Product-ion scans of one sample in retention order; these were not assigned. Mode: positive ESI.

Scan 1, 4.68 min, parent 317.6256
strong (>30%): 238.1048 252.1004 283.1025
medium (5-30%): 97.9886 167.9925 185.1008 191.0741 224.1084 225.1072 238.0806 243.0934 253.1199 265.0951 267.0851 269.9273 270.7657 273.0556 273.0884 275.1182 295.1106 299.0914 315.1143

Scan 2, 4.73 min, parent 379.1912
strong (>30%): 159.0079
medium (5-30%): 95.0092 308.9098 379.1937

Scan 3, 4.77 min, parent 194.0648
strong (>30%): 162.0441 171.0472
medium (5-30%): 89.0598 125.0003 131.9735 134.0134 144.9765 152.0290 161.0347 161.9559 162.0764 162.1848 165.0434 170.0363 176.0418 179.0157 180.0555 191.0652 192.0375 194.0614
weak (<5%): 147.0442 179.0427

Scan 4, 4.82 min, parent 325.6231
strong (>30%): 105.0332 187.1114 259.0973 282.0954 293.0863 302.0874
medium (5-30%): 127.0422 128.0592 177.0552 185.0595 197.1000 205.0301 210.9715 237.0789 239.0766 241.0508 256.0717 283.0708 284.8069 293.1421 297.1088 306.6845

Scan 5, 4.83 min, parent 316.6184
strong (>30%): 282.0941
medium (5-30%): 149.0596 273.0909 283.0956 285.1002 291.0998 294.1035 305.1069
weak (<5%): 95.0115 165.0583 208.0763 230.0865

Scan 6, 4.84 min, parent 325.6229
strong (>30%): 187.1136 239.0678 241.0464 255.0637 259.0953 263.0704 263.0997 271.0981 282.0919 291.1035 297.1111 302.0931 303.1168
medium (5-30%): 154.9899 197.1307 219.0666 229.0717 282.1768 301.1241 313.0933 314.1256 316.1201

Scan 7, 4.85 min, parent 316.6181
strong (>30%): 282.0953
medium (5-30%): 95.0117 149.0587 183.0327 229.1047 237.0785 242.0908 252.0862 259.0888 273.0895 283.0995 285.0957 291.1005 294.1031 305.1085
weak (<5%): 199.0717 203.0868 260.1001 277.1411

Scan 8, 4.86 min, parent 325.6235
strong (>30%): 161.0423 168.0196 193.0975 195.0534 201.0714 211.0740 239.0722 243.1091 255.0714 264.0826 282.0941 285.1151 290.1181 294.1097 295.1281 297.1145 302.0902 308.1619
medium (5-30%): 175.0752 250.0983 253.0913 293.0757

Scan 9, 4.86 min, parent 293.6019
strong (>30%): 251.0666 252.0697 282.0975
medium (5-30%): 109.0309 128.0585 129.0686 143.0806 187.0756 199.1102 214.9178 216.1109 227.0920 228.0770 251.0460 253.0834 260.1061 266.0727 267.0891 268.0952 270.0876 283.1358 284.1443

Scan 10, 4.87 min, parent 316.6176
strong (>30%): 282.0924
medium (5-30%): 149.0598 229.0787 268.1029 283.1024 285.1042 294.1014
weak (<5%): 147.0746 207.0880 269.0971 297.1176

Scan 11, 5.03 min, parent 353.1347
strong (>30%): 147.0933 157.0690 199.1549 213.0157 227.0722 241.0017 247.9289 250.1341 251.0090 268.9495 271.3021 272.0440 279.0811 279.0993 299.9868 314.6674 323.0661 323.1039 337.2373 340.3978 343.8152 351.1575

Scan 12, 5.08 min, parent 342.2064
strong (>30%): 180.0639 342.2039
medium (5-30%): 121.0276 122.0053 135.1168 153.0085 157.1229 161.1347 164.0674 180.0233 203.1805 214.1310 220.0221 230.9313 242.0528 242.1130 271.0615 278.9395 281.0721 284.9295 290.1514 301.1108

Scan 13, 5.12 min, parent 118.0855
strong (>30%): 118.0856
medium (5-30%): 116.0353

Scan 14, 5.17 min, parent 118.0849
strong (>30%): 118.0862
medium (5-30%): 117.0607 118.1223

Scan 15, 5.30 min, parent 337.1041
strong (>30%): 337.1058
medium (5-30%): 81.0256 137.1005 140.0014 158.0120 177.0214 207.8319 217.1562 229.1026 234.0911 243.0978 253.1350 257.1195 259.8069 264.1036 265.0729 273.1234 274.0850 282.1199 294.9144 309.1469 317.1233

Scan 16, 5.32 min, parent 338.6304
strong (>30%): 98.9736 243.0989 337.1061
medium (5-30%): 134.9941 140.0018 148.1225 157.0702 157.1018 158.0131 166.0911 176.0215 212.0851 217.1265 217.1595 220.0989 225.0770 225.1131 227.1575 234.0932 264.0965 273.1713 293.1355

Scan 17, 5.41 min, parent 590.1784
strong (>30%): 275.0747 371.1041 476.1384
medium (5-30%): 229.0861 266.0707 303.0521 372.1077 380.1090 477.1417
weak (<5%): 185.0589 211.0745 267.0614 321.0638

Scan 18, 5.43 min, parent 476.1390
strong (>30%): 229.0856 251.0679
medium (5-30%): 230.0889 252.0717 257.0642 266.0705 269.0776 275.0746 303.0539 371.1046 372.1093 380.1094 476.1398
weak (<5%): 362.0992 365.1091

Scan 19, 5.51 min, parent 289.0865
strong (>30%): 266.0706 275.0742
medium (5-30%): 175.0405 187.0328 211.0748 213.0586 229.0835 248.0631 251.0667 257.0644 276.0773 277.0751 285.0433 287.0807
weak (<5%): 230.0886 269.0771 278.0789

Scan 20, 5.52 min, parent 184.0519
strong (>30%): 161.0376 170.0422 179.0446 182.0510
medium (5-30%): 118.9432 125.0647 129.0737 143.0297 152.0305 153.0369 155.0812 156.1410 159.9671 160.0562 161.1406 165.0658 168.0518 171.0836 172.0298 174.1811 177.9779 184.0547

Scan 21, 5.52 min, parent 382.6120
strong (>30%): 266.0695 275.0770 303.0555 371.1043
medium (5-30%): 167.0874 170.0408 179.0455 185.0616 201.0518 229.0829 248.0560 248.8017 257.0661 261.0685 266.2818 267.0789 270.1182 304.0531 313.1342 362.0948 372.3336 380.1097

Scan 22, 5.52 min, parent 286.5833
strong (>30%): 266.0726 273.0680 275.0721
medium (5-30%): 115.0547 165.0657 168.0046 169.0287 175.0393 185.0625 187.0422 211.0152 211.0780 215.0737 229.0786 230.0506 244.0573 245.9346 251.0726 257.0649 257.2345 274.9885 284.0655

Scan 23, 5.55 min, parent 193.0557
strong (>30%): 161.0345 170.0405 193.0552
medium (5-30%): 102.9697 128.0613 133.0406 137.0769 138.0318 150.0455 151.9434 152.0295 153.0191 155.0832 156.0457 157.0387 161.1055 170.2123 179.0450 180.0775 181.0865 183.0854 185.0601

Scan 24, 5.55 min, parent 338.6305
strong (>30%): 98.9747 140.0007 158.0115 337.1037
medium (5-30%): 116.9853 143.0863 153.0086 167.0779 173.1027 175.0258 176.0212 199.0402 214.0734 217.0644 225.0873 234.0909 236.0672 255.0957 256.0902 265.0815 297.1817 337.0615

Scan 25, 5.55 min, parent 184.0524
strong (>30%): 161.0364 170.0405 179.0469
medium (5-30%): 88.0257 128.0607 133.9813 141.9534 143.9989 147.1131 149.0217 152.0342 157.1351 159.9688 161.0137 162.0077 163.0673 164.0386 166.0836 170.0171 172.0345 178.0487 182.0569

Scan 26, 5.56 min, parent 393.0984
strong (>30%): 241.0496 297.1097 313.1408 393.1001
medium (5-30%): 187.0358 215.0332 229.0814 246.0603 255.0655 257.0815 266.0687 277.0948 287.2860 298.1109 298.2247 312.1379 333.1174 337.0403 349.0570 354.1561 371.0638 371.1083

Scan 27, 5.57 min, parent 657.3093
strong (>30%): 657.3076
medium (5-30%): 245.1350 413.1755 453.2072
weak (<5%): 121.0952 159.0417 182.0535 187.0956 219.1368 227.0909 229.0859 282.3013 299.1213 307.0786 310.1076 337.1115 397.2822 413.0075 428.1251 454.2122 541.1626 655.2396

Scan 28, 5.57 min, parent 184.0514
strong (>30%): 152.0316 159.9685 161.0354 170.0385 179.0462
medium (5-30%): 113.9613 129.0372 133.0384 133.9675 141.0658 141.9566 142.0725 153.0738 156.0922 156.1377 157.0663 162.0986 166.8818 172.0350 175.9713 180.0187 182.0496

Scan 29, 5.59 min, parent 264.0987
strong (>30%): 264.1022
medium (5-30%): 198.9549 208.1121 216.0389 224.1391
weak (<5%): 82.0716 154.9425 172.9533 178.0129 194.0826 203.0285 205.0358 210.0495 213.0566 219.2119 239.0769 261.9282

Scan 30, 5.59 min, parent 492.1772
strong (>30%): 264.0989
medium (5-30%): 251.0672 265.1080 266.1125 282.1097 305.1284 386.1046 489.2267 490.2181
weak (<5%): 175.0386 233.0742

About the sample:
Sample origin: Citrus sinensis
Acquired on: maXis 4G
Preparation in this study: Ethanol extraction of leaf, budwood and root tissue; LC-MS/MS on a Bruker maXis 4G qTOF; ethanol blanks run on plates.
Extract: ethanol
Material: Roots
Strain: Hamlin scion
Study: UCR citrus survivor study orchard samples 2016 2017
